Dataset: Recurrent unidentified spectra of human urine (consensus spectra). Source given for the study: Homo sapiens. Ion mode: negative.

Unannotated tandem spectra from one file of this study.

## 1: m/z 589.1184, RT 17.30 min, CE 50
mz = [59.0122, 71.0123, 79.9560, 80.9639, 85.0279, 92.0489, 96.9588, 113.0226, 121.0641, 127.0499, 132.0442, 134.0598, 135.0632, 140.1065, 145.0606, 150.0548, 152.9163, 166.0316, 198.0218, 199.0254, 200.0176, 207.1487, 212.0011, 213.0046, 213.9966, 244.8771, 254.8553, 269.1499, 273.9759]
h = [1.34, 1.13, 18.64, 16.27, 2.56, 2.30, 9.74, 2.18, 2.31, 4.60, 7.23, 61.91, 5.39, 1.21, 6.56, 4.94, 3.87, 1.34, 100.00, 8.48, 8.09, 2.72, 35.28, 3.06, 1.14, 2.75, 1.58, 1.20, 2.11]

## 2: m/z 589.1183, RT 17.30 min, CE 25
mz = [79.9560, 96.9589, 113.0232, 134.0597, 166.0318, 175.0232, 198.0219, 199.0258, 200.0174, 212.0012, 213.0050, 213.9966, 269.1497, 270.1532, 271.9561, 273.9760, 294.0544, 295.0577, 296.0484, 297.0537, 297.0970, 325.8416, 347.9156, 375.9147, 446.9928]
h = [1.11, 5.20, 3.66, 2.18, 1.10, 1.48, 55.62, 3.81, 2.85, 60.60, 4.30, 1.07, 14.40, 2.85, 1.19, 1.29, 100.00, 12.46, 7.35, 1.58, 5.32, 1.16, 1.27, 1.99, 2.26]

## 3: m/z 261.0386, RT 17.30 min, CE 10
mz = [84.9905, 102.9331, 113.0218, 146.9232, 147.9208, 149.0605, 149.9366, 192.9287, 193.0506, 193.9265, 261.0382]
h = [1.74, 1.12, 4.66, 3.05, 1.13, 1.09, 1.89, 3.17, 100.00, 3.46, 40.21]

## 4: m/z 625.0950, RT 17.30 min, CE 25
mz = [96.9589, 113.0228, 198.0218, 212.0012, 213.0047, 213.9965, 216.9080, 240.9799, 269.1497, 294.0544, 295.0577, 331.9508, 332.9540, 333.9470, 389.7697, 412.7591, 560.2460, 578.2585, 579.2598]
h = [8.54, 1.20, 7.26, 49.29, 6.20, 2.29, 1.16, 1.07, 3.41, 100.00, 9.07, 15.54, 4.38, 2.21, 3.01, 1.64, 1.61, 3.49, 1.06]

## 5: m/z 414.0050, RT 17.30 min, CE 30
mz = [59.0128, 71.0127, 72.9919, 75.0078, 79.9562, 85.0286, 96.9592, 113.0235, 116.9273, 134.0603, 160.8917, 161.8930, 162.8925, 179.8815, 182.9856, 193.0343, 198.0223, 199.0259, 210.0089, 212.0016, 226.9751, 265.0637, 278.0712, 279.0796, 280.0873, 294.0548, 295.0582, 324.0773, 325.0828, 345.1549]
h = [1.20, 1.27, 1.05, 2.14, 1.25, 3.09, 81.20, 6.35, 1.21, 3.23, 1.96, 1.68, 3.36, 1.16, 3.43, 1.14, 100.00, 6.61, 1.78, 4.37, 1.25, 1.27, 2.47, 11.61, 8.14, 41.21, 4.71, 3.07, 1.04, 3.08]

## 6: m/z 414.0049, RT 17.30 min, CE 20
mz = [96.9592, 113.0236, 160.8914, 161.8929, 162.8926, 175.0239, 179.8815, 193.0344, 198.0223, 199.0254, 212.0016, 279.0796, 280.0874, 294.0548, 295.0582, 317.9513, 324.0773, 325.0823, 341.0796, 345.1552, 368.0664, 369.0747, 414.0054]
h = [74.56, 4.29, 1.21, 1.02, 1.65, 1.65, 1.09, 1.22, 18.12, 1.12, 3.68, 3.12, 6.79, 100.00, 12.68, 1.18, 17.32, 3.78, 1.31, 3.05, 4.55, 6.90, 4.50]

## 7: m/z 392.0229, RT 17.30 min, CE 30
mz = [79.9565, 85.0287, 96.9592, 98.9550, 113.0236, 153.1277, 198.0224, 212.0016, 269.1503, 311.1189]
h = [1.61, 1.43, 100.00, 5.16, 2.83, 1.38, 2.04, 1.43, 1.76, 1.78]

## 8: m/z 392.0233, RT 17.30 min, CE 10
mz = [96.9596, 98.9554, 113.0239, 175.0243, 215.1286, 294.0551]
h = [100.00, 1.02, 1.38, 1.37, 1.56, 2.83]

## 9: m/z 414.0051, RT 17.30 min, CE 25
mz = [71.0127, 75.0076, 79.9562, 85.0286, 96.9593, 113.0236, 116.9273, 134.0600, 160.8918, 161.8929, 162.8926, 175.0238, 179.8815, 182.9854, 193.0342, 198.0223, 199.0259, 210.0088, 212.0016, 226.9750, 237.0760, 271.9458, 278.0714, 279.0797, 280.0875, 281.0899, 294.0548, 295.0581, 317.9510, 324.0774, 325.0830, 341.0800, 345.1549, 347.1699, 369.0750]
h = [1.06, 1.15, 1.12, 2.07, 100.00, 7.29, 1.50, 1.05, 2.18, 1.75, 3.41, 1.19, 1.59, 1.99, 1.60, 69.24, 4.26, 1.68, 5.71, 1.33, 1.55, 1.03, 1.79, 9.65, 12.57, 1.42, 98.00, 12.26, 1.45, 12.34, 2.72, 1.60, 3.60, 1.01, 3.45]

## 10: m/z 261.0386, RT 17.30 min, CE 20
mz = [59.0135, 84.9905, 102.9334, 112.9853, 113.0218, 121.0294, 121.0658, 130.9395, 146.9233, 147.9212, 149.0607, 149.9366, 173.0609, 193.0506, 214.9267, 217.0485, 217.0870, 261.0415]
h = [1.42, 2.75, 3.98, 1.09, 4.33, 6.49, 10.72, 1.28, 4.72, 3.03, 9.95, 2.13, 2.31, 100.00, 1.81, 3.00, 3.95, 2.67]

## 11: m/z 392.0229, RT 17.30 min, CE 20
mz = [96.9593, 98.9551, 113.0236, 153.1277, 175.0241, 212.0016, 269.1502, 294.0549, 345.0706]
h = [100.00, 4.82, 3.01, 1.12, 1.08, 1.12, 2.41, 2.51, 1.54]

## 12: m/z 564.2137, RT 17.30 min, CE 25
mz = [96.9590, 113.0232, 127.0501, 145.0607, 198.0219, 207.1492, 212.0013, 225.1596, 251.1393, 269.1498, 270.1533, 271.1553, 294.0545, 444.9777]
h = [9.44, 1.62, 3.71, 6.60, 2.02, 1.48, 6.74, 1.09, 4.83, 100.00, 12.70, 2.83, 5.48, 2.19]

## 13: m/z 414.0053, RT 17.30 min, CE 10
mz = [96.9596, 113.0236, 116.9277, 175.0242, 179.8819, 212.0018, 294.0552, 295.0587, 324.0777, 367.0796, 367.8853, 368.0672, 369.0744, 414.0051]
h = [31.76, 1.02, 0.76, 1.21, 0.87, 1.44, 40.99, 4.39, 3.41, 0.64, 0.50, 24.33, 13.07, 100.00]

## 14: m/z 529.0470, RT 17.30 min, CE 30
mz = [79.9562, 80.9640, 96.9590, 198.0220, 212.0013, 213.0050, 294.0546]
h = [2.03, 3.55, 1.26, 7.15, 100.00, 5.78, 7.76]

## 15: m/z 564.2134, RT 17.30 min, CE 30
mz = [96.9589, 113.0232, 127.0501, 128.0340, 145.0607, 146.0637, 198.0219, 207.1492, 212.0011, 213.0044, 225.1599, 251.1391, 252.1425, 269.1498, 270.1533, 270.8276, 271.1551, 294.0544, 313.9406, 351.9095, 444.9772]
h = [14.17, 2.96, 10.45, 1.50, 19.27, 1.14, 5.59, 5.26, 10.77, 1.38, 2.71, 9.77, 1.12, 100.00, 13.43, 1.53, 3.49, 5.10, 1.64, 1.13, 1.52]

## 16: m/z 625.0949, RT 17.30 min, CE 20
mz = [96.9588, 198.0220, 212.0012, 213.0046, 213.9965, 240.9799, 269.1496, 294.0544, 295.0577, 331.9508, 332.9537, 333.9464, 389.0986, 389.7690, 412.7590, 504.1413, 505.1411, 578.2578, 579.2600]
h = [5.38, 2.12, 30.98, 3.24, 1.68, 1.08, 2.23, 100.00, 9.16, 23.28, 6.12, 3.24, 1.31, 2.33, 1.60, 1.03, 1.03, 4.27, 1.25]

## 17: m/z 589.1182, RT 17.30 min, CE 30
mz = [79.9560, 80.9636, 85.0280, 96.9588, 113.0231, 134.0599, 145.0602, 175.0233, 198.0219, 199.0256, 200.0176, 212.0012, 213.0049, 213.9966, 244.8771, 251.1384, 261.8797, 269.1497, 270.1531, 273.9759, 294.0544, 295.0577, 296.0483, 297.0540, 297.0967, 375.9149, 446.9931]
h = [1.75, 1.91, 1.12, 6.23, 4.94, 5.74, 1.79, 1.21, 100.00, 7.06, 5.99, 65.14, 4.79, 1.20, 1.85, 1.00, 1.10, 12.56, 2.55, 1.43, 57.23, 8.51, 5.08, 1.01, 2.84, 1.13, 1.12]

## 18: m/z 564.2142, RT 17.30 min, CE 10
mz = [96.9594, 212.0017, 269.1504, 270.1539, 294.0550, 444.9776]
h = [5.78, 1.96, 100.00, 9.20, 3.61, 1.79]

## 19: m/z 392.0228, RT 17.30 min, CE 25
mz = [79.9566, 85.0287, 96.9593, 98.9551, 101.0235, 113.0236, 153.1276, 198.0223, 212.0017, 269.1501, 294.0550, 311.1187]
h = [1.14, 1.02, 100.00, 5.29, 1.00, 2.89, 1.23, 1.23, 1.34, 2.44, 1.47, 1.35]

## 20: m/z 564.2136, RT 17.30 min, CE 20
mz = [96.9590, 127.0499, 145.0607, 212.0013, 251.1392, 269.1499, 270.1534, 271.1555, 294.0545, 444.9777]
h = [9.42, 1.11, 2.26, 5.10, 1.95, 100.00, 12.30, 2.16, 4.85, 3.08]

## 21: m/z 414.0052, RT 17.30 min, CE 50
mz = [59.0128, 71.0129, 72.9919, 75.0078, 79.9564, 80.9642, 85.0285, 87.0075, 92.0497, 96.9591, 99.9479, 113.0234, 116.9272, 125.8719, 127.8692, 132.0444, 134.0602, 135.0634, 150.0552, 154.9903, 155.9744, 160.8410, 160.8918, 161.8931, 162.8925, 166.0323, 172.8852, 179.8820, 180.9695, 182.9855, 198.0222, 199.0259, 212.0018, 218.8666, 277.0638, 279.0799]
h = [2.76, 3.96, 1.76, 3.65, 5.88, 2.51, 7.04, 1.52, 2.44, 100.00, 1.62, 3.17, 1.72, 1.24, 1.32, 1.16, 80.27, 5.50, 6.48, 1.20, 3.72, 1.43, 3.15, 2.45, 4.79, 1.63, 1.57, 1.59, 1.68, 3.21, 87.60, 6.14, 1.60, 1.24, 2.29, 1.47]

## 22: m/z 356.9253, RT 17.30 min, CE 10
mz = [79.9568, 113.0239, 179.9360, 180.8897, 210.9941, 212.0020, 225.8467, 225.8873, 232.9774, 275.9351, 276.9364, 276.9677, 277.9359, 277.9720, 310.9189, 311.9269, 312.8408, 314.0491]
h = [1.83, 1.40, 3.14, 2.81, 6.71, 100.00, 1.13, 12.76, 1.39, 1.23, 1.21, 22.22, 2.15, 2.81, 4.65, 18.57, 5.20, 4.05]

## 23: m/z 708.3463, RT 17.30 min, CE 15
mz = [193.0353, 345.1557, 361.1505, 362.1821]
h = [48.22, 8.53, 1.46, 100.00]

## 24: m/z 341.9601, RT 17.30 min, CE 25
mz = [75.0075, 79.9565, 80.9643, 96.9592, 113.0231, 132.0446, 144.0447, 145.0611, 162.8380, 164.9168, 167.0339, 210.9938, 212.0016, 213.0053, 217.0761, 219.0922, 235.0872, 245.0714, 261.0663, 262.0736, 262.9865, 263.0820, 295.9542, 296.9566, 297.0421, 311.1132]
h = [1.36, 37.82, 13.45, 26.98, 1.05, 1.06, 5.90, 2.02, 1.35, 99.27, 1.05, 65.09, 100.00, 5.72, 1.33, 3.41, 1.91, 4.22, 14.67, 3.56, 2.14, 42.99, 10.82, 1.02, 1.20, 1.27]

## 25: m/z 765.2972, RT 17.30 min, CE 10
mz = [113.0241, 175.0247, 345.1560, 397.1508, 419.0970, 543.1702, 765.2965]
h = [4.82, 7.54, 13.04, 100.00, 6.16, 17.00, 90.58]

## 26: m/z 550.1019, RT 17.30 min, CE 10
mz = [549.2545, 549.2992, 550.1004, 550.2588]
h = [16.26, 1.68, 100.00, 9.53]

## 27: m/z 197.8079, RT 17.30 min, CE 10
mz = [152.8948, 160.8419, 162.8389, 197.8078]
h = [1.12, 1.82, 4.92, 100.00]

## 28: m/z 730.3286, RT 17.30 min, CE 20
mz = [113.0241, 131.0346, 154.9960, 175.0247, 193.0353, 215.0173, 345.1557, 346.1591, 361.1507, 362.1554, 362.1820, 561.1802]
h = [2.07, 1.35, 1.44, 1.23, 100.00, 4.61, 56.93, 4.95, 1.84, 1.79, 21.47, 65.23]

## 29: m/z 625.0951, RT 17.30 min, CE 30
mz = [80.9635, 96.9587, 113.0226, 198.0218, 199.0247, 212.0011, 213.0048, 213.9966, 269.1501, 270.1529, 294.0544, 295.0577, 325.1074, 331.9508, 332.9526, 333.9466, 389.7694, 412.7588, 560.2470, 578.2576]
h = [1.20, 11.58, 1.80, 24.90, 1.27, 66.16, 9.38, 3.48, 4.59, 1.42, 100.00, 9.24, 1.41, 7.75, 1.99, 1.21, 3.29, 1.51, 2.98, 2.37]

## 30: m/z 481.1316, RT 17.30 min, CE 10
mz = [175.0243, 345.1555, 413.1430, 414.1463, 481.1315]
h = [1.57, 13.38, 100.00, 3.83, 65.97]
